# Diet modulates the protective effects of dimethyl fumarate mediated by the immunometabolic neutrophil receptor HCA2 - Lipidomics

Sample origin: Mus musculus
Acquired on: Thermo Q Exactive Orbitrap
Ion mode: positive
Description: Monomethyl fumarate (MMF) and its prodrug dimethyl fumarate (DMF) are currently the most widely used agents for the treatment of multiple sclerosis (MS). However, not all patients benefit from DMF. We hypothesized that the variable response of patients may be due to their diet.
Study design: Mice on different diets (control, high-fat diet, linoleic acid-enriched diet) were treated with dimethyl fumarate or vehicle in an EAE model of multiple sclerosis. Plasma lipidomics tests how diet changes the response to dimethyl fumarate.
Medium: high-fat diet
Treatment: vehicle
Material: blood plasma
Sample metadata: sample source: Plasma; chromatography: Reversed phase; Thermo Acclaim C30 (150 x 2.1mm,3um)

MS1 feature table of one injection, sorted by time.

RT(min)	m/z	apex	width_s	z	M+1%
21.51	255.210	1.0e6	17	-	-
21.56	918.847	8.6e6	14	1	62
21.56	1915.778	1.9e6	17	-	-
21.56	367.336	1.1e6	22	-	-
21.60	944.862	8.7e6	11	1	62
21.60	1977.801	8.2e6	8	1	149
21.60	724.608	4.1e6	14	1	24
21.60	893.838	3.0e6	14	-	-
21.60	1917.713	2.4e6	14	1	75
21.60	563.540	2.3e6	33	-	-
21.60	537.524	2.3e6	24	-	-
21.60	1995.763	2.2e6	11	1	129
21.60	867.820	1.1e6	11	-	-
21.65	970.879	9.9e6	11	1	64
21.65	862.822	8.2e6	11	1	65
21.65	1953.797	7.2e6	11	-	-
21.65	888.838	5.4e6	11	1	73
21.65	589.555	4.4e6	11	1	40
21.65	1031.950	4.1e6	11	-	-
21.65	1355.234	4.0e6	11	1	96
21.65	633.582	3.8e6	14	1	50
21.65	1945.738	2.7e6	20	1	79
21.65	879.741	6.9e5	11	-	-
21.65	689.698	5.1e5	32	-	-
21.70	1348.185	9.2e6	11	-	-
21.70	1309.164	6.4e6	17	-	-
21.70	1008.896	5.1e6	11	1	64
21.70	914.853	4.5e6	14	1	89
21.70	654.618	3.5e6	11	-	-
21.70	607.566	3.2e6	11	-	-
21.70	1311.177	2.8e6	8	-	-
21.70	1297.160	2.0e6	22	-	-
21.70	381.351	1.4e6	14	-	-
21.70	1081.959	1.4e6	39	1	60
21.70	372.371	1.3e6	14	-	-
21.70	576.507	6.1e5	32	-	-
21.74	1350.198	5.8e6	8	-	-
21.74	659.598	4.4e6	11	1	47
21.74	601.518	3.5e6	14	-	-
21.74	1373.270	2.6e6	14	-	-
21.74	940.870	2.5e6	17	1	66
21.74	945.822	6.7e5	11	-	-
21.79	989.850	5.5e6	11	1	64
21.79	920.863	4.0e6	11	1	70
21.79	858.827	2.6e6	11	1	59
21.79	663.608	1.3e6	17	-	-
21.79	687.629	1.3e6	23	-	-
21.79	1036.924	5.9e5	20	-	-
21.84	674.671	9.0e6	11	-	-
21.84	972.895	8.4e6	14	1	54
21.84	651.607	6.6e6	20	-	-
21.84	946.879	5.5e6	14	1	65
21.84	2633.426	3.9e6	8	-	-
21.84	591.571	3.2e6	14	-	-
21.84	1025.989	3.0e6	8	-	-
21.84	1968.818	2.7e6	11	-	-
21.84	592.574	2.1e6	23	-	-
21.84	894.848	1.7e6	14	1	68
21.84	832.812	1.6e6	11	1	68
21.84	977.848	1.2e6	17	-	-
21.84	1360.264	9.5e5	22	-	-
21.84	951.832	8.8e5	17	-	-
21.89	916.868	7.8e6	14	1	50
21.89	287.273	6.5e6	14	-	-
21.89	737.695	4.4e6	14	1	60
21.89	273.257	3.7e6	17	-	-
21.89	257.226	3.6e6	17	-	-
21.89	864.837	3.6e6	11	-	-
21.89	313.288	3.3e6	17	-	-
21.89	329.804	3.1e6	11	-	-
21.89	259.242	3.0e6	17	-	-
21.89	330.055	2.7e6	11	-	-
21.89	301.288	1.7e6	11	-	-
21.89	1942.803	1.5e6	22	-	-
21.89	921.824	1.4e6	20	-	-
21.89	285.257	1.4e6	11	-	-
21.89	1995.849	1.1e6	17	-	-
21.89	714.618	4.7e5	26	-	-
21.93	890.853	9.0e6	11	1	56
21.93	993.936	7.4e6	8	-	-
21.93	1299.255	6.8e6	14	-	-
21.93	617.586	3.4e6	14	1	55
21.93	942.885	3.1e6	23	1	65
21.93	995.943	2.8e6	8	-	-
21.93	895.809	2.3e6	14	1	61
21.93	998.911	1.8e6	14	1	56
21.93	1397.277	1.1e6	17	-	-
21.93	1183.056	5.7e5	17	-	-
21.93	664.458	5.1e5	50	-	-
21.98	965.851	7.5e6	14	1	59
21.98	1929.795	5.8e6	11	1	146
21.98	682.646	5.3e6	20	1	57
21.98	647.574	5.0e6	11	1	57
21.98	751.636	3.1e6	11	1	58
21.98	2574.363	3.1e6	11	-	-
21.98	939.835	3.1e6	17	1	74
21.98	1338.204	2.7e6	12	1	118
21.98	1965.885	2.2e6	14	-	-
21.98	1342.298	2.1e6	17	-	-
21.98	687.604	1.7e6	20	-	-
21.98	635.598	1.7e6	22	-	-
21.98	846.827	1.6e6	11	-	-
21.98	688.606	1.4e6	12	-	-
21.98	947.840	5.0e5	23	-	-
22.02	991.866	6.3e6	12	-	-
22.02	1312.190	5.1e6	15	1	115
22.02	1936.769	4.4e6	12	1	148
22.02	1012.927	3.5e6	15	1	61
22.02	1964.782	2.8e6	9	1	55
22.02	1314.280	2.2e6	12	1	99
22.02	1290.211	1.7e6	12	-	-
22.02	656.634	1.5e6	12	-	-
22.02	968.900	1.5e6	17	1	78
22.02	663.630	9.7e5	9	-	-
22.02	1361.273	7.3e5	26	-	-
22.02	1915.788	6.9e5	12	-	-
22.02	1987.871	6.6e5	9	-	-
22.07	1286.177	3.0e6	12	1	103
22.07	860.844	2.6e6	9	1	56
22.07	834.828	2.5e6	12	1	58
22.07	1195.126	2.5e6	9	1	108
22.07	865.800	8.3e5	12	-	-
22.07	1322.176	6.5e5	12	1	113
22.07	697.670	6.3e5	18	-	-
22.13	619.604	6.7e6	12	1	44
22.13	974.912	4.7e6	15	1	71
22.13	948.897	4.5e6	15	1	70
22.13	922.881	2.4e6	15	1	58
22.13	645.619	2.4e6	18	1	41
22.13	1000.928	2.4e6	12	1	70
22.13	970.917	2.2e6	18	-	-
22.13	979.868	1.0e6	9	1	61
22.13	975.873	6.2e5	15	1	64
22.18	892.872	7.1e6	12	1	61
22.18	918.888	6.9e6	15	1	63
22.18	593.588	5.6e6	12	1	44
22.18	944.903	4.7e6	15	1	68
22.18	897.827	4.3e6	12	-	-
22.18	923.843	3.8e6	12	1	68
22.18	866.856	2.6e6	9	1	59
22.18	949.859	2.3e6	12	1	66
22.18	871.812	2.1e6	9	1	62
22.18	1353.226	8.8e5	15	-	-
22.18	874.859	6.9e5	11	-	-
22.18	551.505	4.3e5	18	-	-
22.18	879.817	3.8e5	11	1	60
22.18	605.553	3.3e5	28	-	-
22.18	971.867	2.1e5	11	-	-
22.18	745.765	1.7e5	24	-	-
22.23	967.869	4.6e6	11	1	64
22.23	993.885	3.9e6	14	1	65
22.23	701.622	1.1e6	18	1	54
22.23	848.845	8.0e5	11	1	56
22.23	853.802	4.7e5	11	-	-
22.23	822.830	3.6e5	11	-	-
22.23	2005.835	3.1e5	15	-	-
22.27	1014.945	3.6e6	11	1	69
22.27	937.902	3.2e6	11	1	32
22.27	1349.279	3.0e6	23	1	94
22.27	1354.238	2.0e6	14	1	104
22.27	941.855	1.2e6	11	1	63
22.27	2006.848	9.0e5	11	1	136
22.27	1019.901	6.9e5	11	1	58
22.27	911.844	3.7e5	11	-	-
22.27	633.617	3.3e5	13	-	-
22.27	1368.255	1.7e5	11	1	123
22.32	1980.836	5.9e6	11	1	134
22.32	1975.886	5.3e6	14	-	-
22.32	670.651	3.7e6	11	-	-
22.32	1306.244	3.6e6	8	-	-
22.32	675.607	2.1e6	11	1	46
22.32	1979.816	1.3e6	23	-	-
22.32	1974.877	9.8e5	11	-	-
22.32	888.878	7.3e5	13	1	65
22.32	932.905	6.3e5	16	1	60
22.32	906.888	5.8e5	11	1	66
22.32	996.935	5.3e5	19	1	70
22.32	880.874	4.9e5	8	-	-
22.32	607.603	4.7e5	23	-	-
22.32	1348.193	4.3e5	16	1	92
22.32	1041.965	3.7e5	14	-	-
22.32	958.922	3.3e5	14	1	94
22.32	946.863	3.1e5	13	-	-
22.32	885.828	2.7e5	10	-	-
22.32	716.635	2.5e5	19	-	-
22.32	937.859	2.2e5	13	1	63
22.32	338.343	2.1e5	205	-	-
22.32	589.593	1.9e5	10	-	-
22.32	1001.889	1.9e5	14	1	56
22.37	1263.192	5.9e6	10	1	99
22.37	976.930	1.8e6	12	1	66
22.37	950.915	1.4e6	13	1	60
22.37	862.861	1.1e6	16	1	58
22.37	1002.946	1.0e6	13	1	66
22.37	673.652	8.5e5	20	1	49
22.37	867.817	4.5e5	20	1	55
22.37	1028.961	3.4e5	13	-	-
22.37	1339.292	2.9e5	7	-	-
22.37	1994.847	2.7e5	22	1	123
22.37	786.605	2.3e5	88	1	49
